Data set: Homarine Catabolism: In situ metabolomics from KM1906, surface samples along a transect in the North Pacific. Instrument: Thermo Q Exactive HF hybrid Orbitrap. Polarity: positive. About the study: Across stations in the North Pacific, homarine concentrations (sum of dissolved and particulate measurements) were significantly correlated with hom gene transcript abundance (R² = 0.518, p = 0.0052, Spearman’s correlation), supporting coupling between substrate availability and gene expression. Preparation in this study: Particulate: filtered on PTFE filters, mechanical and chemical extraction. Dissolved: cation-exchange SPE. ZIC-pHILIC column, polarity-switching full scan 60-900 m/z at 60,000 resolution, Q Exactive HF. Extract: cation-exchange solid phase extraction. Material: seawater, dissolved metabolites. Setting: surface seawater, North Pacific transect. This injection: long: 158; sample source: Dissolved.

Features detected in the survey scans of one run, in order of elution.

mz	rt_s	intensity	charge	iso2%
485.866	301	2.0e4	-	-
288.253	301	1.7e4	-	-
355.935	301	1.6e4	-	-
154.119	302	3.7e4	-	-
378.906	302	1.8e4	-	-
277.922	303	4.9e4	-	-
180.102	303	2.0e4	-	-
227.301	303	1.9e4	-	-
489.010	303	1.7e4	-	-
151.112	303	1.5e4	-	-
300.998	304	3.4e4	-	-
131.043	304	3.4e4	-	-
141.091	304	1.9e4	-	-
172.133	304	1.6e4	-	-
171.102	304	1.6e4	-	-
234.185	305	4.0e4	-	-
140.082	306	1.7e4	-	-
111.081	306	1.4e4	-	-
302.305	307	2.4e4	-	-
126.092	307	1.6e4	-	-
312.041	308	6.4e4	-	-
128.071	308	4.0e4	-	-
150.091	308	2.0e4	-	-
437.346	308	1.9e4	-	-
358.234	308	1.8e4	-	-
228.123	308	1.7e4	-	-
367.332	308	1.4e4	-	-
362.900	308	1.9e4	-	-
123.941	309	1.9e4	-	-
246.243	309	1.9e4	-	-
230.085	309	1.8e4	-	-
416.373	309	1.7e4	-	-
213.114	309	1.5e4	-	-
192.945	310	5.8e4	-	-
143.083	310	5.7e4	-	-
216.020	310	3.3e4	-	-
304.248	310	2.1e4	-	-
202.144	310	1.8e4	-	-
127.112	310	1.4e4	-	-
385.976	311	1.6e4	-	-
160.133	311	1.6e4	-	-
425.267	312	1.9e4	-	-
89.060	312	1.8e4	-	-
371.327	312	1.7e4	-	-
304.176	312	1.5e4	-	-
428.276	313	1.7e4	-	-
537.166	313	1.6e4	-	-
180.096	315	5.2e4	-	-
319.055	315	4.7e4	-	-
131.163	315	2.0e4	-	-
136.112	315	1.8e4	-	-
316.285	315	1.8e4	-	-
113.060	315	1.8e4	-	-
165.139	315	1.8e4	-	-
134.090	316	6.8e4	-	-
285.200	316	5.9e4	-	-
336.326	316	5.5e4	-	-
404.032	316	3.2e4	-	-
182.105	316	2.3e4	-	-
208.181	316	1.9e4	-	-
145.097	316	1.8e4	-	-
217.159	316	1.5e4	-	-
132.066	317	6.7e4	-	-
240.232	317	2.0e4	-	-
343.154	317	2.0e4	-	-
97.992	317	1.4e4	-	-
166.080	318	1.9e4	-	-
183.169	318	1.8e4	-	-
183.102	318	1.6e4	-	-
98.091	319	5.3e4	-	-
148.993	319	4.3e4	-	-
420.332	319	3.9e4	-	-
158.097	319	2.7e4	-	-
136.076	319	2.6e4	-	-
66.035	319	2.3e4	-	-
273.254	319	2.0e4	-	-
193.095	319	1.9e4	-	-
226.211	319	1.7e4	-	-
148.039	319	1.7e4	-	-
399.109	320	3.7e4	-	-
82.066	320	2.4e4	-	-
169.097	320	1.9e4	-	-
110.060	320	2.6e4	-	-
141.510	320	2.3e4	-	-
147.081	320	2.2e4	-	-
394.353	320	1.5e4	-	-
136.051	321	4.8e4	-	-
186.185	321	2.2e4	-	-
73.065	321	1.9e4	-	-
358.201	322	6.6e4	-	-
186.953	322	3.1e4	-	-
60.058	322	2.5e4	-	-
208.935	322	2.5e4	-	-
117.066	322	2.1e4	-	-
156.991	322	2.0e4	-	-
432.238	322	1.7e4	-	-
161.096	323	6.9e4	-	-
133.084	323	4.7e4	-	-
289.248	323	2.8e4	-	-
243.207	323	2.1e4	-	-
182.108	324	5.5e4	-	-
208.127	324	4.8e4	-	-
213.160	324	2.6e4	-	-
424.264	325	5.5e4	-	-
151.091	325	5.4e4	-	-
474.894	325	4.1e4	-	-
391.961	325	3.0e4	-	-
141.198	325	1.9e4	-	-
107.086	325	1.7e4	-	-
268.154	325	1.7e4	-	-
226.160	326	5.4e4	-	-
227.302	326	3.5e4	-	-
105.045	327	4.5e4	-	-
227.299	328	3.4e4	-	-
150.027	328	2.4e4	-	-
141.162	329	5.1e4	-	-
141.510	329	4.4e4	-	-
193.134	329	3.0e4	-	-
101.060	329	2.6e4	-	-
140.987	329	2.2e4	-	-
66.035	330	3.0e4	-	-
136.102	330	2.8e4	-	-
438.379	330	2.1e4	-	-
136.112	330	2.1e4	-	-
332.186	330	3.1e4	-	-
493.327	330	3.0e4	-	-
478.866	330	2.3e4	-	-
355.368	331	3.1e4	-	-
218.211	331	2.1e4	-	-
297.041	332	3.1e4	-	-
99.092	332	2.3e4	-	-
213.160	332	2.3e4	-	-
123.933	332	2.0e4	-	-
82.053	333	5.1e4	-	-
78.034	333	3.4e4	-	-
388.212	333	3.1e4	-	-
112.051	333	2.7e4	-	-
140.986	334	2.6e4	-	-
105.045	335	2.9e4	-	-
77.039	335	2.6e4	-	-
304.248	335	2.1e4	-	-
399.891	335	1.7e4	-	-
62.982	336	6.7e4	-	-
127.050	336	4.7e4	-	-
360.180	336	2.8e4	-	-
212.212	336	2.7e4	-	-
322.910	336	2.5e4	-	-
115.076	336	2.1e4	-	-
96.056	338	4.0e4	-	-
186.185	338	2.0e4	-	-
313.996	339	6.5e4	-	-
248.164	339	2.9e4	-	-
268.155	339	1.9e4	-	-
196.108	340	3.9e4	-	-
258.279	340	2.5e4	-	-
112.087	340	2.2e4	-	-
67.042	341	4.3e4	-	-
106.053	341	4.2e4	-	-
105.044	341	3.5e4	-	-
113.079	341	2.8e4	-	-
181.122	341	2.7e4	-	-
178.123	341	2.2e4	-	-
131.082	341	4.8e4	-	-
107.061	341	3.7e4	-	-
536.166	341	3.0e4	-	-
123.955	341	2.6e4	-	-
198.185	341	2.6e4	-	-
79.042	341	2.6e4	-	-
116.053	341	2.1e4	-	-
140.640	342	5.4e4	-	-
342.107	342	4.6e4	-	-
709.515	342	3.4e4	-	-
186.953	342	2.5e4	-	-
141.510	343	5.3e4	-	-
183.149	343	2.6e4	-	-
475.298	343	2.2e4	-	-
120.067	343	2.2e4	-	-
89.060	343	2.0e4	-	-
107.086	343	2.0e4	-	-
217.107	344	4.6e4	-	-
227.298	344	4.4e4	-	-
228.232	344	4.2e4	-	-
78.034	344	4.1e4	-	-
318.028	344	4.1e4	-	-
226.053	344	3.9e4	-	-
288.290	344	3.6e4	-	-
156.991	344	3.4e4	-	-
96.077	344	2.9e4	-	-
273.253	344	2.0e4	-	-
105.045	345	4.4e4	-	-
69.045	345	3.1e4	-	-
158.137	345	2.9e4	-	-
71.050	345	2.2e4	-	-
101.060	345	2.2e4	-	-
492.324	346	7.6e4	-	-
335.978	346	5.5e4	-	-
123.055	346	2.9e4	-	-
231.159	346	2.9e4	-	-
71.069	346	2.7e4	-	-
153.091	346	2.6e4	-	-
